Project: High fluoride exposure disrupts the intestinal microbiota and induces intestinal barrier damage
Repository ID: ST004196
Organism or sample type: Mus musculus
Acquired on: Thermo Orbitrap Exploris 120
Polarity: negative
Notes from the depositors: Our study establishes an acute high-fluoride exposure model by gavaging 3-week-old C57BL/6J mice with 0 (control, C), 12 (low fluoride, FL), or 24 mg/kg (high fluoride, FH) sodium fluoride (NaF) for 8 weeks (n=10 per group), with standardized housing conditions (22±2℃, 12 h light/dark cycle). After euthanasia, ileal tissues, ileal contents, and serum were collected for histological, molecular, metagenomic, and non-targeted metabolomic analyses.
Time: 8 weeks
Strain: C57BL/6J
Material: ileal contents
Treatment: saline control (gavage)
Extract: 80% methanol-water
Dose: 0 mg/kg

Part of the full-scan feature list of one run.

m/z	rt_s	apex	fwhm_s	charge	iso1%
449.9977	38	9.0e5	2	-	-
392.0863	38	9.0e5	2	-	-
599.0933	38	7.5e5	3	-	-
217.9795	38	6.6e5	8	-	-
881.2528	38	5.4e5	3	-	-
759.1480	38	5.0e5	3	-	-
546.1664	38	5.0e5	3	-	-
259.0125	38	4.7e5	4	-	-
307.0616	38	4.6e5	3	-	-
334.0809	38	4.4e5	3	-	-
378.1063	39	3.2e6	2	-	-
433.1123	39	1.4e6	3	-	-
176.9165	39	9.7e5	7	-	-
542.0845	39	9.1e5	3	-	-
88.9878	39	7.6e5	6	-	-
130.0619	39	7.3e5	3	-	-
349.0898	39	6.9e5	3	-	-
237.0610	39	6.7e5	5	-	-
131.0348	39	6.4e5	19	-	-
560.1830	39	6.3e5	3	-	-
561.1265	39	6.2e5	2	-	-
167.9968	39	6.2e5	4	-	-
166.0385	39	5.7e5	3	-	-
453.1188	39	5.4e5	4	-	-
319.0794	39	5.3e5	3	-	-
260.9797	39	5.0e5	3	-	-
472.0029	39	4.8e5	3	-	-
140.9861	39	4.7e5	6	-	-
663.1578	39	2.0e6	2	1	22
346.9649	39	1.8e6	4	-	-
135.0296	39	1.4e6	2	-	-
418.1110	39	1.4e6	3	-	-
344.0744	39	1.0e6	2	-	-
231.0449	39	8.9e5	3	-	-
197.0122	39	7.5e5	4	-	-
396.1468	39	7.1e5	1	-	-
543.1399	39	6.8e5	4	-	-
182.0124	39	6.7e5	3	-	-
420.1082	39	5.5e5	3	-	-
922.2692	39	5.0e5	2	-	-
864.2458	39	4.7e5	4	-	-
670.1839	39	3.2e6	3	-	-
345.0962	39	1.6e6	3	-	-
201.0167	39	1.0e6	4	-	-
507.1495	39	9.0e5	3	-	-
247.0583	39	8.7e5	3	-	-
212.0230	39	8.6e5	3	-	-
795.2010	39	8.4e5	3	-	-
293.0806	39	7.7e5	2	-	-
307.1094	39	7.6e5	1	-	-
614.1057	39	6.7e5	3	-	-
242.1142	39	6.4e5	2	-	-
152.0020	39	6.1e5	4	-	-
196.0725	39	5.9e5	2	-	-
829.1511	39	5.7e5	3	-	-
241.0019	39	4.7e5	4	-	-
219.9271	39	4.5e5	3	-	-
671.1802	39	2.9e6	3	1	32
157.0363	39	2.3e6	2	-	-
124.9911	39	2.3e6	3	-	-
760.2165	39	1.4e6	2	1	35
200.9675	39	1.3e6	4	-	-
136.0071	39	1.2e6	4	-	-
327.0929	39	8.9e5	5	-	-
833.2325	39	7.7e5	3	-	-
746.1478	39	7.3e5	3	-	-
122.9754	39	5.6e5	2	-	-
264.0719	39	5.4e5	4	-	-
282.0508	39	4.9e5	2	-	-
199.0188	39	4.6e5	4	-	-
240.0179	39	4.5e5	4	-	-
704.1372	40	2.8e6	3	1	29
112.9547	40	2.5e6	3	-	-
236.0771	40	2.4e6	2	-	-
509.1269	40	2.1e6	3	1	25
221.9744	40	2.1e6	3	-	-
387.0705	40	1.7e6	3	-	-
375.0690	40	1.6e6	2	-	-
243.9562	40	1.3e6	3	-	-
203.7986	40	1.1e6	3	-	-
464.1067	40	9.7e5	3	-	-
80.9650	40	9.5e5	5	-	-
439.0755	40	9.3e5	13	-	-
242.0513	40	8.8e5	3	-	-
934.2692	40	8.4e5	4	1	65
377.0680	40	8.3e5	2	-	-
626.1594	40	8.1e5	3	-	-
218.0664	40	7.2e5	4	-	-
276.1194	40	6.9e5	2	-	-
258.0740	40	6.1e5	2	-	-
213.9845	40	6.0e5	3	-	-
379.0553	40	5.4e5	4	-	-
269.0541	40	5.3e5	2	-	-
835.2307	40	5.1e5	2	-	-
537.1217	40	2.0e6	2	-	-
191.0558	40	1.6e6	2	-	-
802.2272	40	1.3e6	3	1	40
283.0774	40	1.2e6	2	-	-
150.0226	40	1.2e6	2	-	-
598.1647	40	1.1e6	3	-	-
95.9521	40	7.7e5	3	-	-
866.1896	40	5.9e5	3	-	-
217.9298	40	5.5e5	3	-	-
80.9167	40	5.2e5	3	-	-
763.1806	40	5.1e5	2	-	-
697.1604	40	5.1e5	1	-	-
94.9806	40	4.9e5	3	-	-
277.0230	40	4.4e5	10	-	-
459.1369	40	2.8e6	3	1	14
215.1033	40	2.6e6	1	-	-
601.1279	40	2.2e6	3	1	27
225.0069	40	1.5e6	4	-	-
610.1645	40	1.5e6	1	-	-
506.2096	40	1.3e6	2	-	-
597.0959	40	1.1e6	4	-	-
548.1753	40	8.5e5	2	-	-
297.9359	40	8.1e5	8	-	-
726.1442	40	7.5e5	2	-	-
428.1412	40	6.9e5	4	-	-
258.1817	40	6.5e5	1	-	-
171.0772	40	5.3e5	1	-	-
658.1857	40	5.1e5	2	-	-
583.1156	40	4.6e5	3	-	-
393.9678	40	4.5e5	1	-	-
521.1271	41	3.6e6	2	1	21
227.1032	41	3.1e6	2	-	-
247.0930	41	2.1e6	3	-	-
278.0543	41	1.9e6	2	-	-
400.9448	41	1.6e6	3	-	-
105.0191	41	1.6e6	2	-	-
303.1302	41	1.5e6	1	-	-
569.1481	41	1.1e6	3	-	-
213.0168	41	9.3e5	4	-	-
230.1144	41	8.1e5	1	-	-
300.0389	41	7.8e5	8	-	-
200.0672	41	7.5e5	1	-	-
208.0282	41	7.1e5	5	-	-
511.0963	41	7.0e5	3	-	-
280.0513	41	6.0e5	1	-	-
257.9274	41	5.3e5	3	-	-
78.9187	41	5.1e5	6	-	-
434.0539	41	4.6e5	1	-	-
209.0662	41	2.0e6	3	-	-
361.0898	41	1.8e6	2	-	-
563.2309	41	1.1e6	2	-	-
259.0587	41	1.0e6	2	-	-
361.0717	41	6.2e5	2	-	-
641.1687	41	5.8e5	2	-	-
448.1117	41	5.1e5	3	-	-
363.0866	41	4.9e5	2	-	-
845.2320	41	3.3e6	3	1	43
359.0740	41	1.9e6	3	-	-
977.2745	41	1.7e6	2	1	43
704.1856	41	1.0e6	2	1	61
260.0883	41	8.9e5	3	-	-
199.0375	41	8.2e5	2	-	-
770.2058	41	8.2e5	2	2	119
209.0121	41	6.7e5	4	-	-
166.0176	41	6.4e5	8	-	-
284.1249	41	5.5e5	2	-	-
217.0826	41	3.4e6	2	-	-
110.9755	41	3.4e6	6	-	-
275.0879	41	3.4e6	2	1	15
149.0452	41	2.9e6	3	-	-
250.0386	41	2.9e6	2	-	-
274.1039	41	2.6e6	2	-	-
185.0928	41	2.1e6	2	-	-
233.0774	41	2.1e6	2	-	-
281.0539	41	1.9e6	2	-	-
304.1144	41	1.9e6	2	-	-
326.0642	41	1.9e6	2	-	-
244.1297	41	1.7e6	2	-	-
281.0870	41	1.3e6	2	-	-
187.1084	41	1.1e6	2	-	-
302.1351	41	1.1e6	2	-	-
480.1133	41	9.8e5	1	-	-
186.0184	41	9.6e5	1	-	-
286.0149	41	9.6e5	1	-	-
331.0794	41	9.2e5	2	-	-
836.2267	41	8.5e5	2	2	73
150.0418	41	7.9e5	1	-	-
261.0725	41	7.6e5	2	-	-
241.0406	41	7.0e5	2	-	-
193.0715	41	6.5e5	1	-	-
191.0193	41	6.2e5	3	-	-
432.1727	41	5.9e5	1	-	-
339.0931	41	5.6e5	2	-	-
260.1245	41	5.4e5	1	-	-
248.0769	41	5.3e5	2	-	-
283.0510	41	5.2e5	1	-	-
377.1218	41	5.1e5	1	-	-
311.0979	41	4.9e5	2	-	-
493.1315	41	4.9e5	2	-	-
272.0882	41	4.8e5	3	-	-
969.2693	41	4.7e5	2	-	-
242.0779	41	4.6e5	2	-	-
376.1354	41	4.5e5	1	-	-
292.0352	42	2.7e6	2	-	-
441.0911	42	2.4e6	2	1	17
335.0488	42	2.2e6	1	-	-
